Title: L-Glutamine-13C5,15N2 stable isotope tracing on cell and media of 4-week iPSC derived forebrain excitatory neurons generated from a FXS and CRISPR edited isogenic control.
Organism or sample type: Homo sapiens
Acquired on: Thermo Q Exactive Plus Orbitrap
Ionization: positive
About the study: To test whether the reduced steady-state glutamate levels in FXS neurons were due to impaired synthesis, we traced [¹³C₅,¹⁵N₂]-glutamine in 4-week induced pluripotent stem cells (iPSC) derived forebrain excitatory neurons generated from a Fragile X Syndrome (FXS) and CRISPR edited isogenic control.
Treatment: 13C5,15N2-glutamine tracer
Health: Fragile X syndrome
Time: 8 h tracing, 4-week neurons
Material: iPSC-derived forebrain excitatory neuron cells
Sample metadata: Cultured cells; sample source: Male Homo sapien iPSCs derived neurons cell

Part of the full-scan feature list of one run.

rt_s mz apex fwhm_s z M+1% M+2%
7 150.074 3.2e4 20 - - -
12 98.072 5.2e5 22 - - -
12 141.077 3.6e4 16 - - -
13 127.062 3.4e4 13 - - -
15 196.133 2.9e4 13 - - -
16 96.064 3.1e4 17 - - -
16 209.154 2.7e4 12 - - -
18 196.108 3.4e4 34 - - -
19 163.123 4.4e4 13 - - -
19 551.631 4.3e4 34 - - -
19 212.128 4.0e4 17 - - -
19 192.102 3.8e4 95 - - -
19 198.149 3.6e4 50 - - -
19 252.159 3.3e4 16 - - -
19 664.456 3.2e4 16 - - -
20 876.798 4.0e4 44 - - -
20 175.087 3.9e4 12 - - -
20 245.150 3.8e4 20 - - -
22 261.030 3.4e4 12 - - -
22 119.061 3.4e4 10 - - -
22 160.076 3.2e4 17 - - -
22 212.085 3.2e4 19 - - -
22 78.956 3.0e4 6 - - -
23 209.190 3.4e4 9 - - -
23 212.105 3.4e4 13 - - -
23 123.081 3.0e4 10 - - -
23 254.175 3.0e4 15 - - -
23 107.071 2.9e4 13 - - -
25 309.148 3.8e4 31 - - -
25 126.078 2.7e4 22 - - -
26 170.129 3.7e4 20 - - -
26 335.130 3.6e4 15 - - -
26 207.113 3.5e4 9 - - -
28 130.163 1.4e5 36 - - -
29 221.074 4.0e4 12 - - -
29 81.070 3.5e4 36 - - -
29 175.090 3.4e4 50 - - -
32 98.985 3.8e4 29 - - -
32 200.111 2.8e4 13 - - -
34 151.112 3.1e4 22 - - -
35 130.154 1.6e5 26 - - -
35 130.149 4.8e4 25 - - -
35 192.138 4.8e4 83 - - -
35 280.162 4.4e4 42 - - -
35 139.098 4.4e4 7 - - -
35 147.092 4.4e4 23 - - -
35 195.088 3.1e4 32 - - -
37 130.155 1.3e5 19 - - -
37 236.073 5.0e4 13 - - -
37 312.362 4.2e4 17 - - -
37 130.174 3.2e4 12 - - -
38 162.091 4.1e4 12 - - -
38 178.109 3.3e4 9 - - -
38 272.258 3.1e4 15 - - -
38 159.092 3.1e4 15 - - -
39 213.232 7.0e4 29 - - -
39 205.086 5.6e4 22 - - -
39 337.296 5.5e4 53 - - -
39 105.070 4.5e4 12 - - -
39 186.149 4.1e4 15 - - -
39 214.217 3.6e4 39 - - -
39 240.170 3.5e4 17 - - -
39 207.124 3.5e4 38 - - -
39 193.097 3.5e4 12 - - -
39 209.190 3.2e4 20 - - -
39 107.086 3.2e4 17 - - -
41 214.099 4.4e4 88 - - -
41 165.113 4.2e4 12 - - -
41 149.096 3.9e4 99 - - -
41 75.064 3.6e4 17 - - -
41 164.107 3.2e4 29 - - -
41 84.064 3.1e4 19 - - -
41 130.106 2.7e4 7 - - -
42 290.269 3.9e4 61 - - -
42 108.064 3.8e4 34 - - -
42 214.253 3.2e4 32 - - -
44 101.035 3.5e4 23 - - -
44 283.165 3.2e4 19 - - -
44 96.064 3.0e4 13 - - -
45 380.337 3.4e4 9 - - -
45 335.130 3.3e4 7 - - -
47 231.134 3.5e4 10 - - -
47 142.061 2.7e4 10 - - -
47 164.071 2.6e4 9 - - -
50 139.098 3.6e4 31 - - -
50 210.149 3.0e4 12 - - -
51 133.064 3.4e4 48 - - -
51 97.065 3.0e4 15 - - -
51 170.129 2.8e4 9 - - -
53 171.077 3.2e4 9 - - -
53 846.290 3.1e4 60 - - -
53 438.379 2.9e4 9 - - -
54 123.081 3.3e4 48 - - -
57 340.315 2.7e4 9 - - -
58 212.165 4.2e4 70 - - -
58 664.456 3.9e4 39 - - -
58 222.149 3.7e4 18 - - -
58 392.287 3.3e4 34 - - -
60 178.098 3.7e4 66 - - -
60 81.070 3.3e4 16 - - -
